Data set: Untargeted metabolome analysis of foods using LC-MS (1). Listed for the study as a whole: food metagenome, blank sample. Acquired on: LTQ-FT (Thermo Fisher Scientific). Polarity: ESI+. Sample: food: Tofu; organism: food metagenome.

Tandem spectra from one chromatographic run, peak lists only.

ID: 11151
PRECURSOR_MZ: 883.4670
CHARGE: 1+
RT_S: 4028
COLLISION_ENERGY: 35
#m/z Height
430.2419 209
442.9777 158
587.3317 153
724.5292 456
725.4885 665
816.3224 469
838.6763 98
850.9727 999
865.4050 369
881.3945 153
//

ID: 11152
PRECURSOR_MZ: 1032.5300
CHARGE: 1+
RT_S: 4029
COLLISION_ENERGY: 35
#m/z Height
292.6304 950
795.0427 999
857.8566 755
995.8429 437
//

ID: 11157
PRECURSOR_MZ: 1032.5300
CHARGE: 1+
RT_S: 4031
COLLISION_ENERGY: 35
#m/z Height
476.1817 999
834.8621 503
942.2504 350
978.1156 213
1003.3103 486
//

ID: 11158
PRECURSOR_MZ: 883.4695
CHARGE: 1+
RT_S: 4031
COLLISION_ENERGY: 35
#m/z Height
511.3918 261
540.9800 250
552.2402 624
581.6611 545
665.5330 495
703.4979 230
706.7552 999
755.2140 285
828.7434 321
846.9379 584
//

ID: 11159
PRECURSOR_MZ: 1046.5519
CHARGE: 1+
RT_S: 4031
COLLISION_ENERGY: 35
#m/z Height
619.7751 77
1008.4813 221
1010.0930 999
//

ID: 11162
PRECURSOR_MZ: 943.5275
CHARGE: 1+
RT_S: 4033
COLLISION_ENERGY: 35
#m/z Height
481.2888 166
499.2687 103
573.8021 129
598.9470 121
617.4352 255
779.7451 123
780.4808 144
797.1735 999
801.0541 218
873.1981 155
//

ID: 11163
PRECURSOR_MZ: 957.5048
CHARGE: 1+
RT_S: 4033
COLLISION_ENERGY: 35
#m/z Height
421.4922 463
441.2143 480
597.5883 405
598.3887 424
599.4212 314
616.9570 350
797.2321 999
896.3382 520
899.2525 193
950.7692 441
//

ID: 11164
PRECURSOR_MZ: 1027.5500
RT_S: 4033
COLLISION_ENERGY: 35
#m/z Height
991.5095 999
//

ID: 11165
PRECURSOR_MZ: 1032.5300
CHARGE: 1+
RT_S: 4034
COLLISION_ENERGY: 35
#m/z Height
382.3181 504
541.6663 511
647.6608 260
859.3887 999
870.2490 151
928.5912 461
995.9391 400
1015.0182 649
//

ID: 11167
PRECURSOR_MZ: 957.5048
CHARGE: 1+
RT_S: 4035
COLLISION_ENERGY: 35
#m/z Height
388.3242 51
391.3089 73
424.4191 128
440.3413 291
458.4345 140
580.4664 135
598.3355 999
795.6079 280
903.9683 86
940.8813 56
//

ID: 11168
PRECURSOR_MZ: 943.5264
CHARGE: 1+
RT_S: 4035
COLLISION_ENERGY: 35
#m/z Height
379.3936 169
441.2499 313
581.4455 110
599.4590 260
605.5197 206
617.3238 999
706.5817 159
781.3257 118
810.0895 473
925.2229 233
//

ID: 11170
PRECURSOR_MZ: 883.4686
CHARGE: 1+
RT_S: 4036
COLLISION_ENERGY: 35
#m/z Height
662.9974 183
685.2077 372
717.2833 186
779.7878 142
845.1461 999
//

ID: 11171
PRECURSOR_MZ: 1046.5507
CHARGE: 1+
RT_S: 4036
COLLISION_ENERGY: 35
#m/z Height
486.6717 999
604.2064 539
620.2582 243
956.2878 509
1004.1064 279
1029.1050 371
//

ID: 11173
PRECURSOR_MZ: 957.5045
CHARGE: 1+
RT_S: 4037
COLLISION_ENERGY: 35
#m/z Height
421.0344 129
422.4113 53
439.2276 456
578.8616 57
597.3126 999
598.3602 605
615.1833 214
633.2509 109
795.2104 276
796.3765 89
//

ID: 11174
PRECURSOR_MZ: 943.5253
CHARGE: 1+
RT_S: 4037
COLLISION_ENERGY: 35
#m/z Height
271.1483 308
441.2179 207
459.1193 373
617.3292 206
687.4744 161
737.2905 155
797.2804 999
799.6270 110
862.4731 148
907.0740 139
//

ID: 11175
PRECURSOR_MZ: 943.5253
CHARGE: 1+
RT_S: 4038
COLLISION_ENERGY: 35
#m/z Height
442.3160 631
582.4941 562
599.6406 542
618.3934 723
631.7897 999
636.3781 417
721.3619 423
782.3650 182
907.6505 300
933.8296 495
//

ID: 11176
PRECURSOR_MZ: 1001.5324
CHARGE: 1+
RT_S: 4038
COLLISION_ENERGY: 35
#m/z Height
612.5043 999
634.6102 389
881.5537 836
//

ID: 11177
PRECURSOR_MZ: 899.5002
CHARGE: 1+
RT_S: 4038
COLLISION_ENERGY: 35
#m/z Height
328.7676 449
660.0101 999
705.3626 896
737.6915 214
881.2148 305
//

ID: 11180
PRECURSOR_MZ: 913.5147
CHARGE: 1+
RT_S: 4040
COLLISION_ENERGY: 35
#m/z Height
424.8662 376
715.4261 999
858.8422 869
863.8478 544
//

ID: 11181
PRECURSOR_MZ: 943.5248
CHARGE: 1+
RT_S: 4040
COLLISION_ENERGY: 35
#m/z Height
309.0622 242
424.3516 170
441.2852 185
442.2715 283
472.2571 379
600.6801 367
618.0368 334
649.5145 999
746.2827 563
798.5567 341
//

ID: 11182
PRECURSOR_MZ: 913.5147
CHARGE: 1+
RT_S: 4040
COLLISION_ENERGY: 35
#m/z Height
442.3829 177
729.3541 133
860.2111 260
878.7247 119
896.5948 109
899.4592 999
//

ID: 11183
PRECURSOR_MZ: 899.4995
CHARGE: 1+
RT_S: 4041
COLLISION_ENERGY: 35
#m/z Height
309.2144 200
503.4861 230
575.2314 444
616.8580 218
737.3145 472
781.3975 102
836.4172 358
884.1331 191
888.5250 999
//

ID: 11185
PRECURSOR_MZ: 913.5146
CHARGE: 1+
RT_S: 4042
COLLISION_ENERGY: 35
#m/z Height
599.1556 999
781.7640 271
//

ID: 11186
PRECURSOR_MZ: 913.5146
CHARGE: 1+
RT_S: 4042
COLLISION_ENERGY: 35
#m/z Height
374.0087 392
510.2104 532
854.4473 999
//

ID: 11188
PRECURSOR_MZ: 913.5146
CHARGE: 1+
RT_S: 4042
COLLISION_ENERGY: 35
#m/z Height
302.6691 983
392.3601 999
498.3394 260
612.0659 218
813.1920 141
//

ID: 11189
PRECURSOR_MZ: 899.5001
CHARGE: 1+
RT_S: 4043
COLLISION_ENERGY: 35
#m/z Height
433.1711 192
736.9903 528
750.4294 448
764.1602 212
815.5222 999
//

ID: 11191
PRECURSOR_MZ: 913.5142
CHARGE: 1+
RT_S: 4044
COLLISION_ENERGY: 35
#m/z Height
621.3438 999
767.4792 80
781.2557 974
782.0717 293
821.4114 363
832.0452 160
877.7073 245
895.5913 283
//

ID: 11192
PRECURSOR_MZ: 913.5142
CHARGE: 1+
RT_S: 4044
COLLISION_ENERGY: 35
#m/z Height
361.4609 305
445.2488 253
897.7278 999
//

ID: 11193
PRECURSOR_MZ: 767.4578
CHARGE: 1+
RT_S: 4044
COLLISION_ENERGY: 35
#m/z Height
494.3088 999
603.4434 646
706.9794 265
739.6721 430
//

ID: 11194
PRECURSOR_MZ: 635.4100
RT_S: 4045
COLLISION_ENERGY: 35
#m/z Height
287.2492 29
441.1886 72
443.0310 47
449.2073 33
462.2358 123
494.3278 999
510.4124 69
599.2496 62
601.4896 113
603.2727 361
//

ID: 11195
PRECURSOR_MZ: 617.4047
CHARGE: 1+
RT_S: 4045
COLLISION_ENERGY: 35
#m/z Height
217.1880 59
365.2314 71
405.4470 127
423.4263 170
441.4183 78
486.2999 58
575.3613 63
581.3581 149
585.3645 91
599.2877 999
//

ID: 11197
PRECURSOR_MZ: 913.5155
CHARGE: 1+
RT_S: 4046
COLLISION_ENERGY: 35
#m/z Height
324.0986 426
441.3885 249
489.6853 223
705.1761 236
713.1642 274
815.3521 948
869.1367 999
871.1402 302
871.7972 295
//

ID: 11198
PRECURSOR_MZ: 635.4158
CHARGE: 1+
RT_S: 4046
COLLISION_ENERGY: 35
#m/z Height
494.3082 999
498.6580 29
528.4020 25
563.3685 23
575.6143 162
586.3725 27
591.6065 21
603.3522 531
616.3332 93
617.3105 122
//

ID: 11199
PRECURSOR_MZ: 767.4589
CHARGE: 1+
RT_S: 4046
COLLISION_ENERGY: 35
#m/z Height
423.0300 545
438.2013 999
550.5385 498
613.6588 375
681.2454 893
686.2869 346
731.4526 189
749.8703 346
//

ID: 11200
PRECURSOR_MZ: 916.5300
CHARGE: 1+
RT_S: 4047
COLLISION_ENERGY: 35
#m/z Height
324.0883 106
722.4540 197
823.9759 210
843.4662 999
844.2261 234
//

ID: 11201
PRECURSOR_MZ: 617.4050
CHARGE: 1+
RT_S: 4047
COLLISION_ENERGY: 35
#m/z Height
204.2032 26
252.0420 38
423.2722 256
441.4824 162
477.6878 30
580.7005 54
581.3600 64
584.9414 34
587.2999 26
599.3236 999
//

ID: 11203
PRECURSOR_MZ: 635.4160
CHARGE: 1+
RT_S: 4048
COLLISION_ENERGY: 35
#m/z Height
387.8570 43
434.3821 48
444.1744 24
462.4910 25
494.3035 999
575.2388 75
597.2890 54
603.4549 450
//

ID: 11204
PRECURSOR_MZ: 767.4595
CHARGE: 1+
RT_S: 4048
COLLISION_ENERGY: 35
#m/z Height
281.7748 255
497.9053 999
613.8557 420
//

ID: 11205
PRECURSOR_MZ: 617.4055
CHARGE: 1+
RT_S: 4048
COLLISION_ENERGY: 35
#m/z Height
196.2261 35
441.7084 46
571.2585 55
581.1702 130
585.2527 65
599.2825 999
//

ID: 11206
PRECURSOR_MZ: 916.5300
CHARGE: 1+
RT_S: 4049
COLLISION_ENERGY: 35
#m/z Height
712.3212 999
782.8516 295
784.0970 463
807.4025 610
832.0431 841
846.6687 301
//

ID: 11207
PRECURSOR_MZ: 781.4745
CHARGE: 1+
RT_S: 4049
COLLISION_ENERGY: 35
#m/z Height
226.8639 492
404.4254 560
423.3974 236
530.3701 84
617.0778 439
762.9333 999
//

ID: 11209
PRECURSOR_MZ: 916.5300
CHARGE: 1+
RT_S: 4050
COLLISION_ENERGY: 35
#m/z Height
558.2581 999
//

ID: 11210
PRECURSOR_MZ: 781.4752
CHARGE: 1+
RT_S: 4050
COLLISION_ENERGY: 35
#m/z Height
781.4731 999
//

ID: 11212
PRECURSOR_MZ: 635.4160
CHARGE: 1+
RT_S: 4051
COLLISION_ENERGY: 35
#m/z Height
206.2958 255
495.5094 999
604.2564 812
617.7962 607
//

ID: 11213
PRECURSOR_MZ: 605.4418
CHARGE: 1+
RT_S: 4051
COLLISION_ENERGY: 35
#m/z Height
405.2270 36
423.2852 333
441.2849 999
458.3888 32
551.3641 66
569.4193 57
587.1819 45
//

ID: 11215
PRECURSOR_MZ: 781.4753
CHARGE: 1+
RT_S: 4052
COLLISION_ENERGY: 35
#m/z Height
355.6498 999
//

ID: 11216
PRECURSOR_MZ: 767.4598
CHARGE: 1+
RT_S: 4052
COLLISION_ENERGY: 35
#m/z Height
250.8734 190
442.2684 365
600.1204 999
636.1234 401
650.4072 452
667.0344 262
751.1362 224
//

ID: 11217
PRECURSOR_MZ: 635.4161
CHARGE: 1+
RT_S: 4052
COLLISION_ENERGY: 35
#m/z Height
190.1714 126
259.2969 62
473.1196 294
473.9327 148
494.2119 999
495.5347 113
500.8527 56
586.3026 141
//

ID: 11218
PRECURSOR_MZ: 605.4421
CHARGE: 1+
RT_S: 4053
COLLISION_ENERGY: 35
#m/z Height
405.3447 40
423.3134 360
441.3259 999
458.8843 39
551.2842 46
569.1894 114
//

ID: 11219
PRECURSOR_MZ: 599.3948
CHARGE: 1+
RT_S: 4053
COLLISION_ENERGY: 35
#m/z Height
247.2477 38
351.1020 46
365.3182 53
379.3448 61
405.3095 213
421.4791 41
423.4548 527
441.2695 300
563.3824 56
581.4504 999
//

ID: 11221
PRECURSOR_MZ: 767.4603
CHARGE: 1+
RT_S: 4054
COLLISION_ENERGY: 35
#m/z Height
208.6885 758
760.1399 999
//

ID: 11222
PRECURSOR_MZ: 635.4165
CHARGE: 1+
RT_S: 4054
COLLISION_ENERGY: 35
#m/z Height
495.2836 800
604.5268 214
618.3349 999
//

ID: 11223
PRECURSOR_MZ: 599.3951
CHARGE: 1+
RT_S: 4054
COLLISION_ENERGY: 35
#m/z Height
247.1649 59
351.2067 93
365.2629 70
379.0723 62
405.4216 267
421.2823 73
422.7913 54
423.4706 610
441.3365 382
581.4518 999
//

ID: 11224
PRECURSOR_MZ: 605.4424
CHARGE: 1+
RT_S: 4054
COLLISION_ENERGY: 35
#m/z Height
217.1466 23
405.4850 21
423.2684 412
441.3281 999
458.8369 23
533.5676 35
551.3911 29
569.3735 88
587.4608 50
//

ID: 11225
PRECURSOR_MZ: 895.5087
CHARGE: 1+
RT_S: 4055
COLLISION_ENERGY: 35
#m/z Height
749.4290 797
859.4891 999
//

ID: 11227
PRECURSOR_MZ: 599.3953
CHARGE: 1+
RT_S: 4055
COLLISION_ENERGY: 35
#m/z Height
247.2536 48
351.2330 85
365.2878 65
379.3192 50
405.3469 243
421.3653 73
423.4001 558
441.3028 377
580.9044 57
581.5139 999
//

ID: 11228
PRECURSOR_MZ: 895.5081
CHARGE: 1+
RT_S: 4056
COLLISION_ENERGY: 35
#m/z Height
605.4964 999
632.5649 231
//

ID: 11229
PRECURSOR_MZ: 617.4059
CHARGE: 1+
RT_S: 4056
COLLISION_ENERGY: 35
#m/z Height
366.1759 91
423.4987 290
424.3358 100
442.3036 155
518.6520 134
520.6703 103
583.2610 370
586.2767 723
599.4942 227
600.4299 999
//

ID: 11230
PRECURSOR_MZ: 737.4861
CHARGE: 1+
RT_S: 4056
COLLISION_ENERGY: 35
#m/z Height
241.2162 145
279.2966 323
383.4732 79
423.8033 152
571.5585 129
587.3017 326
604.5612 999
605.4008 745
637.7783 350
717.9243 759
//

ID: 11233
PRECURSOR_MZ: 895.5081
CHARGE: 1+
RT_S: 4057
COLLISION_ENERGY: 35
#m/z Height
345.4851 999
//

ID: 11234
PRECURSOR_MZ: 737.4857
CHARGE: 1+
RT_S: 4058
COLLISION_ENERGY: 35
#m/z Height
278.9978 91
423.2166 233
441.2419 760
474.5392 229
533.0773 34
557.2712 103
605.1321 999
621.2729 70
693.4335 92
713.1968 288
//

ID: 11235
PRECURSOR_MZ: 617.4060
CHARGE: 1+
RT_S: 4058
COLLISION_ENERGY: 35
#m/z Height
405.3452 62
423.4799 76
441.7284 157
442.5092 72
495.4438 98
582.5350 87
585.9201 398
586.5213 823
599.1962 219
600.2394 999
//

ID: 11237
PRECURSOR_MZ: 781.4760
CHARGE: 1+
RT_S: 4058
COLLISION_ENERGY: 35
#m/z Height
406.7183 370
424.6555 499
442.1197 302
552.2065 612
582.6214 552
584.7186 159
605.3886 90
618.0184 162
764.1665 999
//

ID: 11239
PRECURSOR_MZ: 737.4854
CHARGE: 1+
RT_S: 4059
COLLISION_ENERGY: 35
#m/z Height
279.2092 176
423.3148 460
439.4995 183
441.2995 999
457.8213 476
533.5644 218
604.5352 274
605.4030 170
635.4219 215
641.6226 217
//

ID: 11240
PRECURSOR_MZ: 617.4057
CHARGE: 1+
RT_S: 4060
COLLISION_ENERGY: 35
#m/z Height
420.9993 63
424.3738 81
442.5373 61
453.1678 42
463.3776 59
553.9201 41
585.2370 132
586.3580 999
599.7388 285
600.4610 384
//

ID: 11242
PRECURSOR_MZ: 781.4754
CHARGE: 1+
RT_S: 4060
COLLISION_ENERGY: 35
#m/z Height
305.0764 212
424.4965 427
441.3922 999
442.3671 662
551.1727 290
600.3596 260
604.5981 236
627.5471 283
763.4500 620
764.3227 445
//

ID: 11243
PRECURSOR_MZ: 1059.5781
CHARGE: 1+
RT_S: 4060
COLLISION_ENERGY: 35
#m/z Height
321.3400 579
464.7617 999
481.5594 503
//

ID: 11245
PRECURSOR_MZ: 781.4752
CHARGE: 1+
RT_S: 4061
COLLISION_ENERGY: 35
#m/z Height
423.4756 273
424.4979 363
441.2797 999
599.9047 202
617.7374 464
635.3304 154
684.4025 252
746.5563 605
763.8109 966
764.5098 835
//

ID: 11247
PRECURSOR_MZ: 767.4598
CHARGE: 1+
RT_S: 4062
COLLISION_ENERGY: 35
#m/z Height
325.0630 336
443.4806 469
559.4592 191
575.0173 384
601.5942 862
619.0717 132
653.2590 330
666.3784 999
725.4841 98
751.1563 605
//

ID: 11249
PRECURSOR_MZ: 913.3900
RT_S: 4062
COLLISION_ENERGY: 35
#m/z Height
240.5296 999
//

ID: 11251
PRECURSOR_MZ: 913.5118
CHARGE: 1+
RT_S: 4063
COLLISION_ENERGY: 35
#m/z Height
442.1441 311
555.7632 999
776.5577 753
781.3552 724
834.2127 486
//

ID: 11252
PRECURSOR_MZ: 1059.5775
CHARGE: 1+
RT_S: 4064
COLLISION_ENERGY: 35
#m/z Height
491.4596 302
494.4415 833
887.5326 999
1041.0073 601
1044.5927 686
//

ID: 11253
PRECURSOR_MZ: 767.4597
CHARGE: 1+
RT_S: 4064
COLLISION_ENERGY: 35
#m/z Height
270.2909 216
418.3904 233
425.4643 274
442.3224 257
536.4923 326
554.1084 260
601.3531 891
619.1596 228
715.4540 201
751.5912 999
//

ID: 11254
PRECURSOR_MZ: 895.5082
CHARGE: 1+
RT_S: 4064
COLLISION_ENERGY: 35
#m/z Height
424.3563 821
428.4714 999
651.7332 516
706.4996 735
846.4202 425
878.4035 945
//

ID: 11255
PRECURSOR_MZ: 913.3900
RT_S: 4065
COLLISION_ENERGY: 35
#m/z Height
574.8976 228
633.7738 116
884.5967 999
//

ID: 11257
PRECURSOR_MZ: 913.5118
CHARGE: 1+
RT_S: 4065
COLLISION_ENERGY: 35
#m/z Height
399.4786 251
423.3966 759
455.4048 908
593.0982 999
605.9446 347
//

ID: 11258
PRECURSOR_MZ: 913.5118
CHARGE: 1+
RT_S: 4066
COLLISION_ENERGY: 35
#m/z Height
441.3998 571
555.1577 402
599.3402 430
605.3627 667
617.2534 453
767.1943 728
768.3167 361
781.0085 999
781.7188 576
895.1987 640
//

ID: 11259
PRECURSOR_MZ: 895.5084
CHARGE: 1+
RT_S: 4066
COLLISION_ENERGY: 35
#m/z Height
582.3498 299
821.6092 999
872.9593 402
//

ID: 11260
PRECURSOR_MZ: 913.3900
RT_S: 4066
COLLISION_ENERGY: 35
#m/z Height
482.2717 999
541.9600 369
//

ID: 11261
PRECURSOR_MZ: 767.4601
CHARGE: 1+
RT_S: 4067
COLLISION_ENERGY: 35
#m/z Height
287.0829 252
302.3694 563
394.4354 449
424.4047 369
425.3856 443
583.7053 512
601.4474 369
664.5850 322
730.9103 999
732.6193 326
//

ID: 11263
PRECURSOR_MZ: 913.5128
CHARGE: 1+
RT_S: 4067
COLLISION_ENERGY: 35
#m/z Height
305.1378 465
547.4791 679
781.0089 999
//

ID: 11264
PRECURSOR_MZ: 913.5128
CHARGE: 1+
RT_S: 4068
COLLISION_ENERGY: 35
#m/z Height
423.4091 157
441.3438 525
569.5531 136
599.1274 160
605.1586 540
617.0599 173
767.3325 443
781.1569 999
782.1202 127
894.9022 145
//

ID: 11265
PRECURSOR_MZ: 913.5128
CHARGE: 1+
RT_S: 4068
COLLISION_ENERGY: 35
#m/z Height
581.1617 624
604.8454 913
656.4910 999
724.3018 553
880.2939 203
//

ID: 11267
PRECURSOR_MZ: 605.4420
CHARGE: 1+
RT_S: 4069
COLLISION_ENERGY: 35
#m/z Height
218.0716 35
267.3016 62
315.2654 38
370.0622 41
423.3831 158
424.4374 614
441.1309 156
442.2654 999
459.1222 49
570.0273 118
//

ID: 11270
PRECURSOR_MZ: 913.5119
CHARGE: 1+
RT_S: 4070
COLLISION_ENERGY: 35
#m/z Height
391.7043 170
417.1161 114
424.1706 194
442.2823 168
461.4007 157
564.4493 999
718.7092 560
837.1222 115
879.3368 181
883.1356 257
//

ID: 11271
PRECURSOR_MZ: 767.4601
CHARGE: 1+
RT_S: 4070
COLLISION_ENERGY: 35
#m/z Height
749.5585 999
//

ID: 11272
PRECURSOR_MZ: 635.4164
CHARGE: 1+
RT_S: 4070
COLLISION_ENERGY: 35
#m/z Height
494.2020 999
550.3123 243
575.4998 461
587.0632 356
624.6275 261
//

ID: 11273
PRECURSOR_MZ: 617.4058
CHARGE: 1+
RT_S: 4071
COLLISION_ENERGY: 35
#m/z Height
585.2714 999
599.3241 64
//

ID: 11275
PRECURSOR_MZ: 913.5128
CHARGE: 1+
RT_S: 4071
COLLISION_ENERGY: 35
#m/z Height
618.5673 494
636.5902 366
775.9987 254
833.3365 521
861.3560 999
//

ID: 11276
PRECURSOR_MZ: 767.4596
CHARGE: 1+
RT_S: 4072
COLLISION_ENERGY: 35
#m/z Height
337.2752 726
441.4031 324
716.2126 999
749.5200 313
//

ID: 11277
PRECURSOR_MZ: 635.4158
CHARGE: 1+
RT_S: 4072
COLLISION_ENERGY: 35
#m/z Height
287.1849 172
351.8641 137
494.4582 598
540.0305 123
603.2032 999
605.5116 232
//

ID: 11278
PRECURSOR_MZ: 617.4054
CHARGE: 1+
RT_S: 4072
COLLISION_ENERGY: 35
#m/z Height
494.3291 21
585.2875 999
599.3903 84
//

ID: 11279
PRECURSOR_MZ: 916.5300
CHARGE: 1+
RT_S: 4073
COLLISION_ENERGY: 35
#m/z Height
860.0450 583
894.6879 999
//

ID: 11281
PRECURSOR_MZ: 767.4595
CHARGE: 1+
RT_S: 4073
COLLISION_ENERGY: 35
#m/z Height
211.3755 999
731.2026 818
745.7829 926
//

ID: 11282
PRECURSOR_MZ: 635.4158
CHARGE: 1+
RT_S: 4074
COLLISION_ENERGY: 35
#m/z Height
494.3906 999
585.2968 28
599.2654 81
603.4077 395
616.9871 94
//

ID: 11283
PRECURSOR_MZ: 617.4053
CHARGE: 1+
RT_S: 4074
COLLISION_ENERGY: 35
#m/z Height
423.3535 37
585.2819 999
599.3197 62
//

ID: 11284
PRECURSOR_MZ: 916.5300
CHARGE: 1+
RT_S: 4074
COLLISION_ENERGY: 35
#m/z Height
378.1206 169
547.5135 350
787.4401 830
896.6066 999
//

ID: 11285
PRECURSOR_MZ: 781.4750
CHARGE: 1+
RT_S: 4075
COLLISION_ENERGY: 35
#m/z Height
298.3985 343
413.3564 488
517.2707 999
763.2999 925
//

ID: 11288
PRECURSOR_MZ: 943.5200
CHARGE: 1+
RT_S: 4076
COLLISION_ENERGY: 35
#m/z Height
400.1727 468
441.4310 474
599.6561 952
616.8973 329
705.6143 807
797.3279 999
824.0361 323
//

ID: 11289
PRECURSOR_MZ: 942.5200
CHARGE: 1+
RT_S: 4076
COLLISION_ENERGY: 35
#m/z Height
273.7064 293
426.3644 848
485.2590 900
612.2244 999
//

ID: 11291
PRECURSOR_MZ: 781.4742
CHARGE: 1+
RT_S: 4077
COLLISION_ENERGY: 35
#m/z Height
668.5770 999
//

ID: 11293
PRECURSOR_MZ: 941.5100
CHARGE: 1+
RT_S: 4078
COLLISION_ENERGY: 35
#m/z Height
469.7289 976
850.6238 999
//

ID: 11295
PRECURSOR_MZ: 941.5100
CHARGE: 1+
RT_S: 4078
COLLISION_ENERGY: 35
#m/z Height
537.5180 185
617.3852 233
797.3002 720
870.4246 665
871.6548 212
875.5828 999
925.3621 278
//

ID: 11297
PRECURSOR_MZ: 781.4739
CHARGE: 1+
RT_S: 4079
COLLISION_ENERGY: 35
#m/z Height
305.2704 999
441.4388 662
500.8727 244
617.4232 460
733.6812 712
744.5033 530
763.2891 321
764.4455 245
//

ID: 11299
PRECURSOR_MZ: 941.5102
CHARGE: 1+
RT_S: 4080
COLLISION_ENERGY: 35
#m/z Height
794.9901 642
808.3234 999
867.8005 421
//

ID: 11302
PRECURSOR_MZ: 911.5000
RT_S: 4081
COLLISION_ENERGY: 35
#m/z Height
405.3845 27
423.2281 993
423.8489 37
440.8213 40
581.4167 999
599.3728 103
644.0645 176
707.2004 43
712.8755 64
777.7811 49
//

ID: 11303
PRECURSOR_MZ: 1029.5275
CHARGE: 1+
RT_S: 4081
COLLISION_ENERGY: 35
#m/z Height
717.9794 917
992.8733 999
1011.6174 422
//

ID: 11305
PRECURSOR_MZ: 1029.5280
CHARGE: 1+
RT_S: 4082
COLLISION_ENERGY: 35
#m/z Height
597.5029 475
642.3397 504
660.3308 303
705.4374 999
776.1180 360
892.6903 921
//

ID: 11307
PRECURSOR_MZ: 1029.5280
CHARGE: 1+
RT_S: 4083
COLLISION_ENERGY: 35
#m/z Height
468.7449 453
916.4954 320
969.1248 486
1009.7649 999
//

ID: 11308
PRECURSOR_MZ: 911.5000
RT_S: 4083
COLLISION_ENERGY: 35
#m/z Height
257.3152 57
405.3806 102
423.3441 430
581.4350 999
599.0209 62
599.6855 112
626.9171 70
730.9630 54
892.7035 84
893.8786 58
//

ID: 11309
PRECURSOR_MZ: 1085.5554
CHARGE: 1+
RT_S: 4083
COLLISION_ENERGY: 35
#m/z Height
483.4145 324
691.6461 399
791.7704 223
853.7021 999
998.9966 267
//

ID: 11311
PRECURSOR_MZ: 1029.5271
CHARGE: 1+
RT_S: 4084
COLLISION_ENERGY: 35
#m/z Height
705.5428 999
1010.8774 450
//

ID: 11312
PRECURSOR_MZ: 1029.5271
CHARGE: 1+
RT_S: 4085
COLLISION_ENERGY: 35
#m/z Height
463.2347 251
903.4387 684
924.2809 999
//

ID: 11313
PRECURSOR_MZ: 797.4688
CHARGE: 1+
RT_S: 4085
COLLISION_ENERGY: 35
#m/z Height
405.3450 80
423.4055 629
441.3986 885
540.1618 60
581.3458 385
599.3338 999
617.2232 286
635.0953 130
779.3986 46
787.7189 41
//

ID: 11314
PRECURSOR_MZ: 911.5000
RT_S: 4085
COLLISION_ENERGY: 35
#m/z Height
299.1563 39
339.1727 74
404.9477 62
537.5431 158
581.5445 999
713.4958 60
720.6230 176
730.9647 131
875.4459 86
893.5848 101
//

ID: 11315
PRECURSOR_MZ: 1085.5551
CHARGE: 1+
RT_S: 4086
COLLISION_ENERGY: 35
#m/z Height
513.0563 582
536.2730 615
573.6448 592
691.1755 999
774.6798 206
801.4547 340
951.7308 616
999.3396 545
1007.3872 558
1055.3610 381
//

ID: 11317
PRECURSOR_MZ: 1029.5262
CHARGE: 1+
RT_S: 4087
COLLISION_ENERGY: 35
#m/z Height
752.1693 586
875.2197 999
//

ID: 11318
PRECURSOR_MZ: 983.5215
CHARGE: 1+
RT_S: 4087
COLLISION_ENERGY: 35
#m/z Height
347.0923 832
430.2012 395
531.5253 211
547.3452 335
569.5150 73
609.8441 132
822.5791 999
837.6788 197
851.4758 198
//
